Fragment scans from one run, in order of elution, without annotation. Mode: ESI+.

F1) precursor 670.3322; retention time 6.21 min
++++ over 50% | 670.330
++ 5 to 20% | 518.194 534.214 539.249 553.246 582.241
+ up to 5% | 263.198 313.279 342.168 540.231

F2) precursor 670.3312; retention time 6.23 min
++++ over 50% | 670.332
++ 5 to 20% | 429.179 488.172 491.215 533.224 553.251 554.248 582.244 609.220 667.389

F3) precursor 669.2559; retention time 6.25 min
++++ over 50% | 669.255
+++ 20 to 50% | 567.221 582.248
++ 5 to 20% | 539.232 553.242 554.247 555.253 565.240 568.227 583.248

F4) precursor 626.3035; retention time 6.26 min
++++ over 50% | 626.302
++ 5 to 20% | 232.992 247.007 341.206 359.113 371.180 429.258 443.292 568.224 585.739

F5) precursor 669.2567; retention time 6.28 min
++++ over 50% | 669.256
+++ 20 to 50% | 553.244 567.226 582.248
++ 5 to 20% | 533.217 554.250 568.225 583.250
+ up to 5% | 511.231 565.248

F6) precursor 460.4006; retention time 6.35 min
++++ over 50% | 460.400
++ 5 to 20% | 151.112 195.149 198.094 291.231 337.159 352.992 424.784 441.318 441.365

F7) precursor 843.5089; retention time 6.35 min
++++ over 50% | 843.504
++ 5 to 20% | 265.957 282.252 424.890 655.219 750.987 764.321 840.547
+ up to 5% | 481.311 719.317

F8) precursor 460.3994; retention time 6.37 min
++++ over 50% | 460.399
++ 5 to 20% | 441.323
+ up to 5% | 103.059 148.994 315.173 316.187 377.196 442.316 443.337 457.774

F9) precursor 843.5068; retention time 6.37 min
++++ over 50% | 843.506
++ 5 to 20% | 191.108 221.052 273.188 316.192 380.238 476.902 522.703 769.679 839.540

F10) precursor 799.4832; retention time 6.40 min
++++ over 50% | 799.477
++ 5 to 20% | 118.079 184.076 275.202 294.938 315.195 587.157 635.596 753.897 796.531

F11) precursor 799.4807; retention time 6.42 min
++++ over 50% | 799.480
+ up to 5% | 226.947 233.189 255.083 315.190 326.913 581.782 640.297 728.469 795.539

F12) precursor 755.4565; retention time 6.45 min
++++ over 50% | 755.453
++ 5 to 20% | 369.254 374.039 375.260 441.287 477.132 585.441 615.906 683.444 753.505

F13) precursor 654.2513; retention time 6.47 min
++++ over 50% | 552.722 651.399 654.245
+++ 20 to 50% | 149.098 215.094 409.029 477.119 542.740 547.228 552.230

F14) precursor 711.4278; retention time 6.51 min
++++ over 50% | 711.428
++ 5 to 20% | 266.911 267.123 371.163 410.451 439.203 593.360 605.131 677.697 709.388

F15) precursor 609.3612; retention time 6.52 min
++++ over 50% | 609.361
++ 5 to 20% | 184.077 300.104 345.123 373.265 386.176 461.212 606.431 607.308 607.426

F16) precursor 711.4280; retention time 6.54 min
++++ over 50% | 711.428
++ 5 to 20% | 379.234 492.890
+ up to 5% | 373.185 401.118 433.185 477.254 523.281 554.689 707.495

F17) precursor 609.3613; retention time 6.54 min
++++ over 50% | 609.357
+++ 20 to 50% | 607.315
++ 5 to 20% | 205.104 249.004 334.208 353.194 381.294 385.183 386.188 606.418

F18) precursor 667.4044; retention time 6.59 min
++++ over 50% | 667.401
+++ 20 to 50% | 663.452
++ 5 to 20% | 248.075 252.923 318.276 539.230 605.699 624.266 664.462 665.396

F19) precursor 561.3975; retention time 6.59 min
++++ over 50% | 561.393
++ 5 to 20% | 244.965 258.899 307.203 313.176 404.741 424.903 434.233 515.366 541.020

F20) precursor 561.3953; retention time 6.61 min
++++ over 50% | 561.398
++ 5 to 20% | 117.054 129.990 195.005 288.923 289.172 305.183 424.897 515.367 548.346

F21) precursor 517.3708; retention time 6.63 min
++++ over 50% | 517.371
++ 5 to 20% | 177.095 514.432 515.406
+ up to 5% | 141.096 236.153 359.234 398.400 448.774 514.323

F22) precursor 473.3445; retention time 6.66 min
++++ over 50% | 473.342
++ 5 to 20% | 189.124 321.883 359.200 470.296 471.387 471.771
+ up to 5% | 104.953 132.989 428.912

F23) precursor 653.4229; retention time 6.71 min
++++ over 50% | 653.425
+ up to 5% | 197.081 226.953 265.166 279.195 525.638 575.291 612.385 649.474 651.380

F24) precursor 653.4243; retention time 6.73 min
++++ over 50% | 653.423
+ up to 5% | 136.087 325.209 375.201 376.213 526.217 575.473 580.727 633.446 651.330

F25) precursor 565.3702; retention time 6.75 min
++++ over 50% | 565.372
++ 5 to 20% | 563.383
+ up to 5% | 172.073 301.174 361.172 367.096 465.228 496.165 544.424 562.415

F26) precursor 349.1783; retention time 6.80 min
++++ over 50% | 349.179
++ 5 to 20% | 151.112 177.100 220.147 236.141 237.053 261.147 317.198 326.111 347.211

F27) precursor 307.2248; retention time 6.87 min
++++ over 50% | 307.225
+++ 20 to 50% | 305.209
++ 5 to 20% | 305.156
+ up to 5% | 149.027 179.138 219.175 235.181 282.741 284.155 289.181

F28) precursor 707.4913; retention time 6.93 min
++++ over 50% | 707.491
++ 5 to 20% | 213.087 301.160 363.023 551.233 555.353 608.950 626.266 632.928 705.257

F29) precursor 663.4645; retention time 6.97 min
++++ over 50% | 663.466
++ 5 to 20% | 128.075 130.004 203.140 226.962 263.250 339.288 389.288 429.898 661.271

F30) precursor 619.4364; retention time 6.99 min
++++ over 50% | 619.436
++ 5 to 20% | 226.971 291.115 291.183 346.882 359.095 385.234 417.160 616.491 617.392

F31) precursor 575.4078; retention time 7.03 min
++++ over 50% | 575.413
++ 5 to 20% | 131.084 135.118 280.926 299.198 329.082 388.687 442.019 511.834 542.039

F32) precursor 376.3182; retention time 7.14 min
++++ over 50% | 376.318
++ 5 to 20% | 95.089 152.095 223.056 245.081 296.015 308.982 319.040 334.870 349.177

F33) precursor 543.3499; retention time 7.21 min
++++ over 50% | 543.347
++ 5 to 20% | 105.073 158.043 235.098 289.098 467.164 498.495 541.344 541.414 541.451

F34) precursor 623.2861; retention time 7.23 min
++++ over 50% | 623.285
+++ 20 to 50% | 561.245 562.257
++ 5 to 20% | 517.254 533.257 563.264 564.266 604.220 620.431 621.344

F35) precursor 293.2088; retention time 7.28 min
++++ over 50% | 293.209
+++ 20 to 50% | 160.133
++ 5 to 20% | 119.144 128.980 171.098 177.979 273.217 279.145 291.193
+ up to 5% | 210.943

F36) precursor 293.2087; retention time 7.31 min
++++ over 50% | 293.210
++ 5 to 20% | 160.132
+ up to 5% | 116.113 147.066 151.941 158.965 162.011 197.915 226.953 291.193

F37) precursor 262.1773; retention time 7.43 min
++++ over 50% | 219.097 262.177
+++ 20 to 50% | 97.066 130.081 183.075 209.063 223.952 227.133 228.178 260.285

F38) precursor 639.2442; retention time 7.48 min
++++ over 50% | 552.239 639.246
+++ 20 to 50% | 493.220 553.239
++ 5 to 20% | 494.233 507.234 535.243 554.244 565.206 566.230

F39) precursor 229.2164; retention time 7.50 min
++++ over 50% | 229.217
++ 5 to 20% | 103.076 109.100 117.093 131.109 145.120 145.927 153.128 186.960 191.181

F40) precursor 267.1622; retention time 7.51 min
++++ over 50% | 229.216
++ 5 to 20% | 107.089 123.117 125.066 187.151 207.142 211.205 229.120 247.228 267.164

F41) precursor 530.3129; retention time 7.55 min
++++ over 50% | 530.310
+++ 20 to 50% | 456.246
++ 5 to 20% | 133.085 215.909 237.139 301.177 406.762 414.153 519.822 527.821

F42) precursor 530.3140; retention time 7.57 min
++++ over 50% | 530.311
++ 5 to 20% | 121.098 261.129 334.717 378.238 400.288 456.749 515.350 527.832 528.329

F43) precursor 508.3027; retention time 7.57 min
++++ over 50% | 508.301
++ 5 to 20% | 111.045 112.044 195.002 285.138 339.170 344.761 421.283 434.237 454.271

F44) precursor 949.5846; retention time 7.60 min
++++ over 50% | 949.586
++ 5 to 20% | 96.091 175.114 226.955 406.183 631.768 665.298 731.361 769.479 947.562

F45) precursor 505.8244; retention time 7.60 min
++++ over 50% | 177.110 263.195 320.168 434.236 464.543 505.829
+++ 20 to 50% | 195.000 237.013 367.199 460.208

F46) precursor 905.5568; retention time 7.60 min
++++ over 50% | 905.554
++ 5 to 20% | 158.970 191.138 218.923 344.229 501.307 571.206 642.801 902.417 903.568

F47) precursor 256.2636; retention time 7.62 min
++++ over 50% | 256.263
+ up to 5% | 127.077 167.148 203.142 206.098 213.082 214.219 215.068 223.134 240.275

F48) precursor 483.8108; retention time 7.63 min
++++ over 50% | 481.257 482.264
+++ 20 to 50% | 185.130 226.150 253.208 311.235 347.887 350.182 359.151 412.223

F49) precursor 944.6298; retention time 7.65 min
++++ over 50% | 944.631
+++ 20 to 50% | 117.076 179.106 335.241 343.222 402.302 479.243 597.347 806.846 908.982

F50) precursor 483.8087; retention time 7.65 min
++++ over 50% | 481.263
+++ 20 to 50% | 113.965 188.069 254.282 282.179 349.184 352.158 412.227 482.257 482.290

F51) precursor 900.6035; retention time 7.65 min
++++ over 50% | 900.602
+++ 20 to 50% | 288.973 343.255 399.230 416.907 498.206 536.401 691.377 729.795 817.857

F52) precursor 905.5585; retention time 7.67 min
++++ over 50% | 905.557
+ up to 5% | 133.085 133.982 185.076 226.956 238.133 375.206 901.596 902.612 903.542

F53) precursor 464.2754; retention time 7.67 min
++++ over 50% | 464.272
++ 5 to 20% | 133.097 195.786 196.087 230.124 290.114 390.223 444.378 461.266 462.263

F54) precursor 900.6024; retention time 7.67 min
++++ over 50% | 900.602
+++ 20 to 50% | 133.089 233.198 381.280
++ 5 to 20% | 145.096 178.116 255.134 326.182 526.162 856.548

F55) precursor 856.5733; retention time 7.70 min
++++ over 50% | 856.576
+++ 20 to 50% | 133.078 149.059 184.077 226.953 253.154 381.271 655.342 852.602 853.476

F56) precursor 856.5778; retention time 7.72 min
++++ over 50% | 856.572
+++ 20 to 50% | 177.115 381.280
++ 5 to 20% | 105.071 133.083 135.083 158.965 233.191 281.160 740.232

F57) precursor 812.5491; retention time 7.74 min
++++ over 50% | 812.545
+++ 20 to 50% | 117.072 158.968 226.945 256.171 319.211 337.249 383.280 793.544 795.558

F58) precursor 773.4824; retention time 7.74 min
++++ over 50% | 773.480
++ 5 to 20% | 200.950 226.952 231.191 265.963 634.869 657.795 762.760 770.462 771.486

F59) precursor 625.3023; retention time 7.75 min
++++ over 50% | 561.250 623.284
+++ 20 to 50% | 562.252
++ 5 to 20% | 415.061 440.222 534.256 563.275 564.276 587.857 623.363

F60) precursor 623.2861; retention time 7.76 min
++++ over 50% | 561.251 623.287
+++ 20 to 50% | 562.250
++ 5 to 20% | 517.258 533.254 534.254 563.259 564.274 573.259 620.394

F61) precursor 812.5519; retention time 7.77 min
++++ over 50% | 812.544
+++ 20 to 50% | 87.051 133.084 233.194 234.196 237.126 810.311 810.607
++ 5 to 20% | 165.096 331.180

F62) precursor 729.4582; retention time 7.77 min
++++ over 50% | 729.453
++ 5 to 20% | 173.074 205.113 218.917 226.949 250.126 317.953 429.131 611.454 727.459

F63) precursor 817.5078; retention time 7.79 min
++++ over 50% | 817.507
+ up to 5% | 133.095 184.076 287.145 335.238 401.106 463.251 799.554 813.540 815.513

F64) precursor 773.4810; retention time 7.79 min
++++ over 50% | 773.480
++ 5 to 20% | 771.482
+ up to 5% | 171.061 226.951 313.282 362.924 705.236 765.428 769.518 770.512

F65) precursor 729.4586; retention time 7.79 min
++++ over 50% | 729.453
+++ 20 to 50% | 727.463
++ 5 to 20% | 226.945 235.096 259.213 307.232 407.115 594.141 662.843 726.492

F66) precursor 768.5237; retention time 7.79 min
++++ over 50% | 768.525
+++ 20 to 50% | 149.062 158.966 165.096 168.068 209.042 221.137 295.892 382.302 603.326

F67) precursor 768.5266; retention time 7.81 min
++++ over 50% | 768.536
+++ 20 to 50% | 105.071 177.106 261.178 381.270 738.896 751.510
++ 5 to 20% | 133.083 255.136 625.346

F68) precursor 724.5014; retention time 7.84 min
++++ over 50% | 707.463 724.494
+++ 20 to 50% | 76.963 163.123 191.147 211.117 286.310 408.289 507.195 722.453

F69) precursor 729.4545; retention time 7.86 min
++++ over 50% | 729.453
++ 5 to 20% | 727.457
+ up to 5% | 226.949 242.933 266.164 552.203 558.272 644.055 725.494 725.508

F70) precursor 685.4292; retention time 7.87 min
++++ over 50% | 685.428
+++ 20 to 50% | 683.424
++ 5 to 20% | 256.956 278.142 291.255 300.267 353.267 373.128 424.907 681.549

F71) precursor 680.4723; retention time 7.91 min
++++ over 50% | 663.443 680.474
+++ 20 to 50% | 133.099 142.053 185.084 334.880 399.842 467.379 493.185 591.388

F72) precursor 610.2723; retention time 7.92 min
++++ over 50% | 559.231 610.269
+++ 20 to 50% | 387.341 476.226 500.218 531.236 550.258 560.217 591.254 592.246

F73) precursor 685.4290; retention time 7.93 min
++++ over 50% | 685.428
++ 5 to 20% | 683.432
+ up to 5% | 243.129 288.178 301.001 362.917 517.341 533.137 664.449 681.484

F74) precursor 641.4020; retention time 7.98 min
++++ over 50% | 641.400
++ 5 to 20% | 479.260 564.136 639.404
+ up to 5% | 125.026 220.129 244.128 252.195 265.959 396.194

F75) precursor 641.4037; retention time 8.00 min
++++ over 50% | 641.403
+++ 20 to 50% | 639.409
++ 5 to 20% | 226.943 287.142 288.930 465.256 469.395
+ up to 5% | 112.049 339.204 519.236

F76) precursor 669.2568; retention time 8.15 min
++++ over 50% | 669.255
+++ 20 to 50% | 582.243 583.250
++ 5 to 20% | 226.953 523.233 533.215 537.251 595.224 667.397 667.481

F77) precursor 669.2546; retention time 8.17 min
++++ over 50% | 582.249 669.258
+++ 20 to 50% | 583.248 667.410
++ 5 to 20% | 283.176 523.237 524.234 533.214 534.230 667.273

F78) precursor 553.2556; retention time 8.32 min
++++ over 50% | 553.256
+++ 20 to 50% | 551.355
++ 5 to 20% | 148.011 158.065 173.066 235.178 245.109 357.737 419.182 507.789

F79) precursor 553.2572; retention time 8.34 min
++++ over 50% | 553.256
++ 5 to 20% | 536.355 551.354
+ up to 5% | 93.070 309.213 337.150 349.203 364.120 365.242 371.092

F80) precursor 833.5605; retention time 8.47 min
++++ over 50% | 833.556
++ 5 to 20% | 176.027 195.063 226.948 462.341 506.328 584.377 628.930 722.810 802.499

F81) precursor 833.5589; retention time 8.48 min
++++ over 50% | 833.560
++ 5 to 20% | 226.950 265.963 267.003 309.286 424.901 433.288 486.306 771.491 796.827

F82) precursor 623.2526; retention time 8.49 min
++++ over 50% | 623.249
+++ 20 to 50% | 491.207 501.227 519.237 536.239 537.239
++ 5 to 20% | 477.232 493.228 503.203 620.365

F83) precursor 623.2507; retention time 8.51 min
++++ over 50% | 623.252
+++ 20 to 50% | 536.240
++ 5 to 20% | 491.203 501.229 519.237 520.242 537.247 605.240
+ up to 5% | 492.212 502.234

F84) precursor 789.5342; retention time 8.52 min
++++ over 50% | 789.535
++ 5 to 20% | 148.123 183.113 184.074 205.193 310.286 497.150 545.875 785.569 786.517

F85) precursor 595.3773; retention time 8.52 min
++++ over 50% | 593.276 595.377
++ 5 to 20% | 226.949 254.152 288.168 509.783 523.773 533.263 534.248 592.299

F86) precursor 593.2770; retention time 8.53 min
++++ over 50% | 593.275
++ 5 to 20% | 460.225 533.252 534.265
+ up to 5% | 447.214 459.217 461.235 505.220 535.256 565.275

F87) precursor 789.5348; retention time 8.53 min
++++ over 50% | 789.531
++ 5 to 20% | 144.126 177.053 203.068 226.955 520.375 575.443 586.235 594.146 710.759

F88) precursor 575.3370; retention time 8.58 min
++++ over 50% | 575.335
++ 5 to 20% | 145.086 245.109 266.258 306.893 501.775 540.284 564.853 572.858 573.359

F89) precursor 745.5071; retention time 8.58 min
++++ over 50% | 745.506
++ 5 to 20% | 265.963 276.984 403.101 451.264 460.439 472.911 532.839 617.314 709.381

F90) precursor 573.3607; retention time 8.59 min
++++ over 50% | 226.967 231.160 243.117 471.329 487.266 501.771 564.835 571.365 573.358
+++ 20 to 50% | 178.116

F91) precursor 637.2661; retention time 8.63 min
++++ over 50% | 637.264
+++ 20 to 50% | 226.949 550.258
++ 5 to 20% | 491.244 492.250 505.253 533.256 551.263 564.222 577.240

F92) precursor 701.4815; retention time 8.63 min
++++ over 50% | 701.481
++ 5 to 20% | 126.987 201.094 226.951 430.913 465.213 493.893 553.277 577.369 699.439

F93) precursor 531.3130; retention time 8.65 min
++++ over 50% | 531.308
++ 5 to 20% | 127.039 294.255 303.221 323.242 496.337 509.734 528.772 529.320 529.400

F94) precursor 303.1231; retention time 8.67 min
++++ over 50% | 301.212
+++ 20 to 50% | 301.126
++ 5 to 20% | 158.020 219.088 227.237 294.234 301.008 301.060 301.131 301.175

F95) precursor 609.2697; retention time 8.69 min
++++ over 50% | 550.259 609.271
+++ 20 to 50% | 435.213 551.256 607.250
++ 5 to 20% | 310.157 313.196 436.218 591.261 606.346

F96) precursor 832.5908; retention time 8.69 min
++++ over 50% | 832.592
+++ 20 to 50% | 184.071
++ 5 to 20% | 319.222 545.363 559.359 588.394 590.356 602.415 743.517 745.514

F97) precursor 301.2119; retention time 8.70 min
++++ over 50% | 258.251 301.212
+++ 20 to 50% | 240.240
++ 5 to 20% | 96.089 123.115 173.160 257.244 257.290 259.270 265.249

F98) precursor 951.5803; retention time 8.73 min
++++ over 50% | 951.582
++ 5 to 20% | 149.095 158.962 226.952 301.210 366.936 463.712 508.274 881.614 947.602

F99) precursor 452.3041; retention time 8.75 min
++++ over 50% | 452.301
++ 5 to 20% | 133.082 210.105 232.120 254.149 380.211 382.356 385.136 425.263 435.316

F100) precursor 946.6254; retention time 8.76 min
++++ over 50% | 946.621
+++ 20 to 50% | 133.087 175.098 265.962 323.236 324.244 375.198 523.275 878.872 881.631

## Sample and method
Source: Cyanobacteria
MS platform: maXis
Preparation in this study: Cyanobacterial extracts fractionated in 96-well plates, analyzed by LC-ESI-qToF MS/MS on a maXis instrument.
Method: LC-ESI-qToF MS/MS, maXis
Title: Cyanobacteria
